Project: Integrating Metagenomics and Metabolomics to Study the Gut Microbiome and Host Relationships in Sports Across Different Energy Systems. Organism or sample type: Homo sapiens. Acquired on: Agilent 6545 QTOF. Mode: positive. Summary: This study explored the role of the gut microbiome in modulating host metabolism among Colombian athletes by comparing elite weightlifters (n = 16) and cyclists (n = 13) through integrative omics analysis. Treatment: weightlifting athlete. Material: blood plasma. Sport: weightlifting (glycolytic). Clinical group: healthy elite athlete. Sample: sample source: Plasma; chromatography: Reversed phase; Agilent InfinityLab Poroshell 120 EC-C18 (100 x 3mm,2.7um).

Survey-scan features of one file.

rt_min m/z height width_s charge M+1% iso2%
12.63 706.539 5.9e3 5 1 42 -
12.63 811.667 5.5e3 5 1 72 -
12.63 757.622 5.4e3 5 - - -
12.63 689.559 5.4e3 5 1 48 -
12.63 139.002 5.1e3 5 - - -
12.63 306.091 5.0e3 5 - - -
12.63 687.545 4.4e3 5 1 57 -
12.63 705.591 4.2e3 6 1 57 -
12.63 809.650 3.8e3 6 - - -
12.63 291.068 3.7e3 5 - - -
12.63 719.569 3.7e3 5 1 49 -
12.63 731.606 3.6e3 6 1 68 -
12.63 746.601 3.5e3 5 1 49 -
12.63 68.998 3.1e3 4 - - -
12.63 701.560 2.7e3 6 - - -
12.63 818.607 2.6e3 7 1 40 73
12.63 523.360 2.6e3 4 - - -
12.63 715.576 2.2e3 6 - - -
12.63 520.339 2.1e3 6 - - -
12.63 157.013 1.9e3 6 - - -
12.63 838.632 1.9e3 9 - - -
12.63 730.536 1.7e3 7 1 59 -
12.63 717.587 1.5e3 6 - - -
12.63 822.635 1.4e3 8 - - -
12.63 137.096 1.2e3 7 - - -
12.63 287.149 1.2e3 4 - - -
12.63 807.634 1.2e3 10 - - -
12.63 95.086 1.2e3 6 - - -
12.65 813.684 6.2e3 5 1 52 20
12.65 772.619 3.6e3 5 1 48 -
12.65 780.594 3.6e3 11 - - -
12.65 496.374 3.1e3 8 1 33 -
12.65 165.091 2.2e3 7 - - -
12.65 798.600 2.2e3 6 1 57 -
12.65 746.570 2.1e3 8 - - -
12.65 752.560 1.6e3 13 - - -
12.65 754.539 1.6e3 10 - - -
12.65 745.554 1.4e3 5 - - -
12.66 395.277 5.5e3 4 - - -
12.66 355.285 3.3e3 5 - - -
12.66 281.247 1.7e3 7 - - -
12.66 657.480 1.2e3 6 - - -
12.68 301.216 2.5e3 5 - - -
12.68 315.196 1.6e3 7 - - -
12.68 141.113 1.4e3 15 - - -
12.68 298.132 1.4e3 4 - - -
12.70 546.373 2.2e3 8 2 60 -
12.70 540.426 1.8e3 5 - - -
12.70 89.939 1.6e3 16 - - -
12.70 372.348 1.6e3 7 - - -
12.70 235.207 1.2e3 10 - - -
12.70 613.452 1.2e3 8 - - -
12.70 481.352 1.2e3 8 - - -
12.71 149.047 3.1e3 7 - - -
12.71 118.967 2.1e3 20 - - -
12.71 614.450 1.4e3 6 - - -
12.73 524.865 1.9e3 8 - - -
12.73 860.516 1.4e3 8 - - -
12.73 150.113 1.3e3 36 - - -
12.73 570.426 1.3e3 9 - - -
12.75 536.373 3.3e3 10 1 39 -
12.75 465.249 2.9e3 7 1 32 -
12.75 380.337 2.1e3 8 - - -
12.75 569.428 1.9e3 6 - - -
12.75 770.567 1.4e3 9 - - -
12.75 251.129 1.3e3 6 - - -
12.76 502.348 5.3e3 7 2 50 -
12.76 385.293 5.0e3 7 1 27 -
12.76 487.232 4.5e3 7 1 28 -
12.76 363.311 4.1e3 8 - - -
12.76 503.206 3.9e3 6 - - -
12.76 525.400 2.8e3 7 1 42 -
12.76 140.069 1.5e3 7 - - -
12.76 62.930 1.2e3 25 - - -
12.76 585.375 1.2e3 43 - - -
12.78 493.837 2.1e3 10 2 60 -
12.78 87.937 1.4e3 43 - - -
12.80 481.374 4.1e3 6 - - -
12.80 480.336 3.6e3 10 2 97 -
12.80 471.822 2.5e3 10 - - -
12.80 732.594 1.2e3 10 - - -
12.81 437.348 6.7e3 5 1 28 -
12.81 161.096 3.4e3 5 - - -
12.81 89.060 3.1e3 7 - - -
12.81 195.123 1.9e3 18 - - -
12.81 942.636 1.7e3 11 1 60 -
12.83 482.325 7.2e3 5 1 26 -
12.83 305.269 4.0e3 6 - - -
12.83 355.285 3.6e3 4 - - -
12.83 395.278 3.4e3 5 - - -
12.83 458.323 2.8e3 10 2 83 -
12.83 449.809 2.7e3 7 - - -
12.83 57.070 2.1e3 12 - - -
12.83 151.097 2.1e3 4 - - -
12.83 135.081 1.5e3 16 - - -
12.83 283.224 1.5e3 6 - - -
12.83 239.149 1.2e3 11 - - -
12.85 410.348 8.0e3 6 1 41 -
12.85 341.306 7.6e3 5 1 19 -
12.85 311.296 4.2e3 9 - - -
12.85 898.611 3.7e3 8 1 56 -
12.85 496.375 3.3e3 8 - - -
12.85 227.201 1.8e3 7 - - -
12.85 772.471 1.6e3 10 - - -
12.85 366.321 1.6e3 7 - - -
12.86 728.443 1.6e3 6 - - -
12.86 406.330 1.5e3 36 - - -
12.88 102.946 1.3e3 12 - - -
12.90 228.233 2.3e3 5 - - -
12.90 494.361 1.8e3 6 - - -
12.91 624.297 2.3e3 4 - - -
12.91 788.663 1.6e3 16 - - -
12.93 125.000 6.9e3 5 - - -
12.93 104.107 6.5e3 4 - - -
12.93 646.279 6.5e3 5 1 42 -
12.93 429.319 5.4e3 6 1 27 -
12.93 424.364 4.6e3 7 - - -
12.93 224.128 4.2e3 69 - - -
12.93 626.297 3.8e3 5 1 39 -
12.93 623.291 3.4e3 5 - - -
12.93 407.337 3.2e3 9 - - -
12.93 506.361 3.2e3 7 - - -
12.93 606.287 2.8e3 6 1 55 -
12.93 531.258 2.7e3 7 - - -
12.93 869.375 2.4e3 3 - - -
12.93 487.281 2.4e3 5 - - -
12.93 662.253 2.0e3 5 - - -
12.93 240.100 1.9e3 5 - - -
12.93 613.261 1.8e3 5 - - -
12.93 566.340 1.7e3 5 - - -
12.93 547.231 1.4e3 7 - - -
12.93 592.345 1.2e3 5 - - -
12.93 795.661 1.2e3 12 - - -
12.95 259.170 2.1e3 5 - - -
12.95 820.583 1.4e3 14 - - -
12.95 551.395 1.4e3 13 - - -
12.95 754.536 1.3e3 18 - - -
12.96 905.509 1.3e3 17 - - -
12.96 117.935 1.2e3 19 - - -
12.96 405.337 1.2e3 4 - - -
12.98 395.241 2.2e3 6 - - -
12.98 167.994 2.0e3 4 - - -
12.98 105.034 1.3e3 7 - - -
12.99 705.477 1.3e3 11 - - -
13.01 302.020 3.1e3 83 - - -
13.03 163.112 3.1e3 5 - - -
13.03 661.454 1.7e3 7 1 49 -
13.04 468.390 5.6e3 6 1 34 -
13.04 454.388 5.5e3 4 - - -
13.04 575.285 5.0e3 6 1 31 -
13.04 463.342 2.1e3 15 - - -
13.04 135.117 1.5e3 60 - - -
13.04 445.332 1.3e3 12 - - -
13.04 230.249 1.2e3 11 - - -
13.06 312.363 7.8e3 7 1 19 -
13.06 232.170 4.0e3 5 - - -
13.06 473.345 3.6e3 5 1 24 -
13.06 617.426 2.6e3 10 1 37 -
13.08 400.379 7.2e3 6 - - -
13.08 291.233 2.1e3 11 - - -
13.08 886.499 1.3e3 14 - - -
13.08 747.607 1.2e3 8 - - -
13.09 607.182 2.2e3 8 - - -
13.09 381.206 2.1e3 5 - - -
13.09 881.486 1.8e3 16 - - -
13.09 908.507 1.7e3 25 - - -
13.09 472.327 1.6e3 11 - - -
13.09 502.330 1.4e3 7 - - -
13.09 75.954 1.3e3 34 - - -
13.09 102.955 1.2e3 20 - - -
13.11 573.401 3.6e3 9 1 36 -
13.11 619.491 3.1e3 18 1 61 -
13.11 249.185 2.7e3 6 - - -
13.11 247.206 2.4e3 17 - - -
13.11 486.354 1.7e3 7 - - -
13.11 285.335 1.5e3 12 - - -
13.11 883.498 1.3e3 26 - - -
13.11 465.358 1.3e3 7 - - -
13.13 279.233 5.8e3 5 - - -
13.13 504.306 5.5e3 5 - - -
13.13 473.361 4.1e3 4 - - -
13.13 531.367 3.4e3 4 - - -
13.13 464.315 2.8e3 4 - - -
13.13 483.367 2.7e3 5 - - -
13.13 115.964 2.0e3 12 - - -
13.13 288.254 1.8e3 9 - - -
13.13 132.102 1.6e3 7 - - -
13.13 191.143 1.6e3 6 - - -
13.13 504.340 1.5e3 12 - - -
13.13 797.529 1.5e3 31 - - -
13.13 140.068 1.5e3 9 - - -
13.13 263.237 1.4e3 7 - - -
13.13 503.334 1.4e3 14 - - -
13.14 512.416 6.3e3 7 1 40 -
13.14 360.290 5.7e3 4 - - -
13.14 529.376 3.6e3 11 - - -
13.14 619.311 3.5e3 4 - - -
13.14 221.190 2.7e3 3 - - -
13.14 304.228 2.6e3 4 - - -
13.14 505.350 2.3e3 18 - - -
